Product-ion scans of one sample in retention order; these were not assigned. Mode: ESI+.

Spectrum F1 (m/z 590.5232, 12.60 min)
strong (>30%): 587.5507 588.5491 376.3210
medium (5-30%): 310.3127 348.2466 587.4281 319.0846 217.0534 515.3250 234.1320 200.1667 431.3460 325.0347 448.9071 251.0887 377.3319 192.0346 175.0075 276.1421 375.3505 503.3542 543.1754 287.0832 449.1352 339.0927 376.2567 507.0180 345.0071 139.0841 349.2588 489.4283 245.1624 588.1825 308.3456 571.2015 588.3293

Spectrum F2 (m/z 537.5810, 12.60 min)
strong (>30%): 282.2859 281.2967
medium (5-30%): 299.3138 283.2821 300.3290 461.2789 284.2932 262.1230
weak (<5%): 237.1019 485.3280 333.2409

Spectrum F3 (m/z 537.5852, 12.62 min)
strong (>30%): 282.2823
medium (5-30%): 283.2793 281.2941 299.3115

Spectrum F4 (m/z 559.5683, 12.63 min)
strong (>30%): 376.3277 103.1225 377.3230 143.0697 191.0215 272.0006 557.0740 409.1713 209.1233 540.3076 557.3126 331.1474 556.8550 232.0573 221.0025 225.0621 276.0416 285.1160 318.0807 436.3782 137.0601 171.0915 295.1854 121.0998 124.0927 187.1870 165.1652 280.3186 447.1162 262.9766 304.0458 337.2304 194.1218 315.2831 557.4785 147.1110

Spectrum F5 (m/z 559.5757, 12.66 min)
strong (>30%): 557.4366 514.1619 174.9696 188.0172 205.0388 249.0368 203.0502 269.0378 542.2347 215.1277 557.5660 376.3046 114.0999 369.1757 556.4315 225.2152 159.0309 377.3272 431.2159 446.3929 214.0524 286.0329 375.2469 320.2126 319.2285 341.1617 375.1005 491.2917 501.3763 557.2443 433.3492 300.0687 383.0929 207.1000 239.1053 324.0841

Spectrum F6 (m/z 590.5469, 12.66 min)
strong (>30%): 588.5673 587.5459 588.5375 378.3300 310.3174 587.4880 419.2082 348.2537 587.6347
medium (5-30%): 209.0235 315.0495 349.2704 339.1743 221.0400 273.2108 197.0775 374.2127 183.0759 544.3372 331.2773 323.1542 233.0228 459.2565 277.1724 322.3159 350.2599 307.1966 499.2101 567.3566 151.0554 309.0968 489.0326 290.1833 249.1836 588.6190 171.1114

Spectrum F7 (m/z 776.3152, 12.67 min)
strong (>30%): 355.0708 299.0599 359.0412 284.9983 429.0941
medium (5-30%): 371.0905 356.0666 223.0640 357.0705 360.0345 225.0446 372.1142 373.0819 297.0915 430.0877 281.0619 361.0288 286.0167 340.9898 301.0776 431.1055 224.0613 355.0055 431.0748 167.0476 341.0308 300.0681 415.0367 281.0426 303.0181 445.1317 298.0800 371.0488 358.0656 304.0350 503.1358

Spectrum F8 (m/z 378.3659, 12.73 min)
strong (>30%): 376.3474 291.1645 336.2390 225.1723
medium (5-30%): 234.1573 121.0680 337.1919 122.0717 180.1322 195.1064 206.0786 180.0951 364.3642 260.1468 336.1985 112.0765 291.2413 177.1781 211.1438 323.1557 376.2346 120.0860 163.1809 123.0867 238.2252 332.2984 318.2013 242.0779 139.0990 127.1185 234.1143 175.0934 376.4104 191.1217 321.1672 293.0568

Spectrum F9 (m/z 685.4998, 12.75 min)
strong (>30%): 497.3030 123.0428 498.2869 378.4008 683.4627 181.0736 609.4147 393.1515 177.1133 497.3789 328.1881 160.9475 291.1226 169.1086 223.1094 140.0443 273.1177 157.1262 176.0568 348.2592 178.0288 379.1542 629.5550 300.0273 608.4229 387.2300 359.1330 259.1771 552.3393 649.1430 258.0696 285.0193 510.3079 414.1383 211.0172 219.1124

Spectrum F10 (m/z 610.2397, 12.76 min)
strong (>30%): 355.0821 239.1072 285.0196 299.0741 356.0906
medium (5-30%): 167.0615 300.0755 415.0610 357.0877 221.0933 149.0470 419.0182 240.1045 267.0092 418.9990 286.0238 225.0452 303.0231 268.9875 301.0719 373.0919 370.2390 420.0030 344.9818 400.9918 281.0502 241.0915 370.2672 421.0331 269.9775 147.0759 287.0009 304.0246 282.0562 285.9971
weak (<5%): 489.1045

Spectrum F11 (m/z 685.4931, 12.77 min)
strong (>30%): 177.1078 682.3549 496.2481 496.2730 683.4606 629.5094 343.1847 683.5002 111.0412 497.3090 628.4186 196.1119 440.2956 179.1109 149.0838 665.4901 417.2751 497.3434 325.1553 557.5427 301.9815 519.2012 628.3618 364.2343 524.1238 323.1402 331.1254 243.0457 473.1561 299.0611 553.3198 626.4873 313.0172 183.0933 275.1757 197.1044

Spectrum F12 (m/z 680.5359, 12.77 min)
strong (>30%): 551.3368 495.2729 607.4031 663.4875
medium (5-30%): 608.4157 496.2782 439.2174 552.3432 609.3907 678.4490 553.3506 608.3693 477.0215 664.4787 377.2026 383.1447 609.4225 321.2559 497.3020 677.4331 363.1809 440.2388 384.0958 666.4772 359.0414 334.1911 612.4197 679.0265 194.1278 284.9973 233.0918 475.2931 623.2677 641.3718 210.0562 160.0955

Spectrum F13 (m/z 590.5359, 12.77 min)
strong (>30%): 588.5448 587.5603 587.5158 221.1451 381.3004 277.1297 573.1076 376.3384 352.3086 376.3077 281.1591 348.2665 334.1958 137.0580 404.2662
medium (5-30%): 260.1765 588.6480 551.5580 261.1938 377.3408 432.3751 392.1860 334.2319 349.2191 377.0878 355.1196 150.1268 415.1729 587.3290 239.1358 334.2812 466.9066 284.2118 419.0004 175.0691 233.0079

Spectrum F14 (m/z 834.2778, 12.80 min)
strong (>30%): 355.0778 299.0668 223.0641 445.1263 356.0805
medium (5-30%): 373.0871 357.0747 429.0982 371.0964 359.0227 300.0705 225.0385 371.1456 167.0603 355.1978 354.9979 281.0506 372.1141 286.0280 297.0970 375.0872 285.0166 445.1833 372.0863 355.2311 430.1099 360.0253 223.0279 374.0924 227.0400 341.0506 355.1571 226.0351 225.1069 356.0162 423.1663

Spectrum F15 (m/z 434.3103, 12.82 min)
strong (>30%): 376.3239
medium (5-30%): 377.3318 377.3582 376.2304 376.4400 376.1874 389.2127 321.1165 390.2143 169.0717 377.1737 180.2005 155.0682 305.2001 122.0664 268.1645 182.0760 235.0688 274.1284 329.1792 222.1051 431.4301 320.1136 432.2084 252.0464 247.0459 136.0984 149.0725 138.0711 287.2283 363.2603 391.2788 249.1513 177.0893 182.0632 229.0777

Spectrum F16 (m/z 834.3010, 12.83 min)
strong (>30%): 355.0737 299.0679
medium (5-30%): 371.1066 359.0277 429.0804 356.0786 223.0669 285.0156 360.0342 357.0681 372.1146 430.1063 373.0795 225.0376 430.0750 300.0667 355.2252 297.0818 301.0708 431.0899 354.9932 225.0646 355.1500 281.0565 361.0359 360.0641 445.1368 298.9936 223.1231 356.0175 299.1726 371.2002 303.0242 223.0127 137.0402 224.0692

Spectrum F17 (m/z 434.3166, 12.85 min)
strong (>30%): 376.3315 376.2934
medium (5-30%): 377.3274 377.3052 432.3305 432.3833 135.1208 298.1510 387.2253 377.3779 272.9821 391.1712 119.0946 141.0818 348.0935 103.0392 378.3803 231.1484 390.2562 136.1278 237.2289
weak (<5%): 388.0058 164.1291 229.1623 432.2776 129.0521 389.2670 251.1880 182.1588

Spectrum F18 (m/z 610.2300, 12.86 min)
strong (>30%): 355.0790 239.1019 299.0637 356.0829 285.0124
medium (5-30%): 415.0361 373.0719 167.0670 419.0026 267.0016 167.0543 420.0010 376.3448 221.0981 240.1101 400.9722 303.0271 370.2484 149.0466 400.9977 356.1351 301.0575 357.0768 281.0471 241.1034 300.0531 357.0437 344.9994 287.0175 421.0349 420.9878 418.9735 281.0781 225.0565 371.1148 402.0302

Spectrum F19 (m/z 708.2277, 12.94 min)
strong (>30%): 357.0819 356.0843 355.0914 223.0689 358.0858 373.0982 361.0506
medium (5-30%): 300.0692 432.0984 375.1028 372.1119 299.0685 431.0881 374.1204 448.1304 433.0988 430.0971 302.0710 167.0575 359.0353 224.0704 362.0337 376.3282 446.1408 607.4321 447.1389 359.0893 225.0655 173.0886 297.0971 301.0679 226.0558 378.3421 360.0266 434.1076 607.3833

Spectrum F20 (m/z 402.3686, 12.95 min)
strong (>30%): 285.0735 107.0870 220.2117 341.0556 355.2049 195.0979 153.1377 311.2344 304.2123 207.0785 119.0892 183.0568 200.0374 400.3845 306.1576 281.0601 318.2518 355.0870 384.4299 249.0008 160.1139 131.0135 214.9970 233.1424 156.8704 369.3147 357.2442 239.1472 147.0493 356.1293

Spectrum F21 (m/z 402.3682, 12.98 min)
strong (>30%): 331.9654 109.1008 343.1408 200.0362 239.1506 157.0818 163.1487 324.9875 261.1513 227.2030 290.1968 400.3017 177.1239 345.2487 400.3309 141.0173 181.1112 400.2112 343.1011 384.3096 301.2906 339.3621

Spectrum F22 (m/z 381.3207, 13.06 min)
strong (>30%): 291.1725 336.2402 234.1188 126.0933
medium (5-30%): 225.1709 206.1179 337.2454 236.1371 292.1789 279.1807 210.1119 168.1019 237.1250 337.2197 265.1656 105.0717 203.1057 225.0981 180.1059 273.1789 245.1015 205.0866 233.0958 235.1805 322.2279 112.0655 159.1179 139.1239 140.0624 195.1110 279.1522 363.3259 362.2580 178.1009 295.2211 125.0120

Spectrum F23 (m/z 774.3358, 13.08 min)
strong (>30%): 355.0812 299.0694 359.0397 356.0770 285.0083
medium (5-30%): 357.0771 361.0439 360.0349 281.0539 371.1241 373.0840 429.0813 429.1006 341.0230 225.0451 167.0590 223.0648 300.0651 429.1353 303.0212 430.1095 286.0102 372.1197 431.1072 430.0711 302.0626 445.1511 359.9912 297.0941 287.0213 415.0485 270.2426 358.0703 281.1411 354.9776 371.0220

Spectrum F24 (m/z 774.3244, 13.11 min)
strong (>30%): 355.0790 299.0727 359.0430 285.0166 371.1097
medium (5-30%): 356.0760 357.0736 373.0916 300.0695 281.0565 223.0608 360.0449 429.0924 445.1150 361.0316 341.0188 430.1029 372.1048 225.0444 167.0650 301.0630 225.0688 297.0684 303.0275 267.0085 268.0081 239.1023 342.0309 304.0366 226.0624 431.0971
weak (<5%): 373.1387 286.0213 358.9459 287.0244 299.1387

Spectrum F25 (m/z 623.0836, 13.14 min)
strong (>30%): 540.0139 393.9786 558.0255
medium (5-30%): 456.0022 331.9548 478.0082 476.0298 351.9578 415.9838 541.0054 475.9960 559.0501 125.9934 292.9351 333.9593 457.9929 329.9584 229.9202 413.9767 267.9476 395.9725 319.2203 268.9865 248.9930 373.9715 287.9592 353.9486 269.2477 269.9477 291.9428 168.0047 363.1801 351.2456 354.9384 352.9342 190.0444

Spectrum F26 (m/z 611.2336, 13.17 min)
strong (>30%): 355.0814 355.0450 239.0982 299.0694
medium (5-30%): 285.0117 167.0571 356.1213 357.0813 418.9900 221.0929 416.0312 356.0456 300.0859 373.1311 225.0317 300.0614 356.0848 370.2355 240.0981 609.5575 268.9792 359.0275 301.0577 287.0768 299.1356 357.1416 113.0632 355.9911 168.0440 400.9675 269.0196 358.0639 373.0922 162.1106 325.2323 221.0591

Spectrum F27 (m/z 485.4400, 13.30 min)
strong (>30%): 193.0490 259.0541 199.1908 320.9936 179.1128 126.0744 107.0795 229.0910 123.9868 151.0885 183.0018 375.1913 425.0744 448.2733 428.2990 223.0370 342.2234 282.3399 307.1396 132.1037 195.1071 191.1215 225.0545 440.1134 445.9341 428.0272 153.0552 163.0021 483.4319 164.0800 215.0253 243.0113 357.2084 386.1903 429.1853

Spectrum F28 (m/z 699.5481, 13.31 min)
strong (>30%): 359.0307 117.0962 697.3221 233.1780 355.0712 429.0930 312.2968 221.1332 186.1261 209.0818 371.0990 177.1155 311.3120 696.3599 644.4572 251.1263 697.4345 360.0259 273.1445 609.4659 389.2624 99.0790 179.1105 448.3023 377.2104 254.8230 379.0583 167.0826 300.9808 356.0894 349.1881

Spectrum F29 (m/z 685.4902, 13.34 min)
strong (>30%): 682.2917 209.0093 608.3834 159.0287 403.2921 237.1470 359.0046 625.1229 131.0212 261.1320 274.9835 418.9871 473.2117 511.1344 622.4602 213.2180 559.5277 393.0932 215.1646 224.1051 253.1003 535.2696 157.0213 653.4105 235.1425 400.2195 640.2681 337.1178 165.0900 628.4597 191.0941 625.4880 147.0813 628.4232 301.0951 404.2482

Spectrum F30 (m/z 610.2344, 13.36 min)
strong (>30%): 355.0715 239.0995 299.0651 356.0781 167.0556
medium (5-30%): 419.0082 286.0169 147.0692 373.0907 221.0859 357.0639 267.0027 300.0699 303.0372 370.2364 374.0871 285.0145 281.0562 303.0200 419.9959 149.0467 287.0112 225.0550 344.9831 169.0606 322.2439 416.0394 421.0020 607.3824 607.4536 360.0329 607.2746 489.0861 356.2389 222.0981 234.0099

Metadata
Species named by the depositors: Colostethus panamansis
Acquired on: maXis
Extract: ethyl acetate
Medium: R2A broth
Setting: ventral skin
Title: 3D molecular cartography of the Panamanian rocket frog Colostethus panamansis (Dendrobatidae)
Tags: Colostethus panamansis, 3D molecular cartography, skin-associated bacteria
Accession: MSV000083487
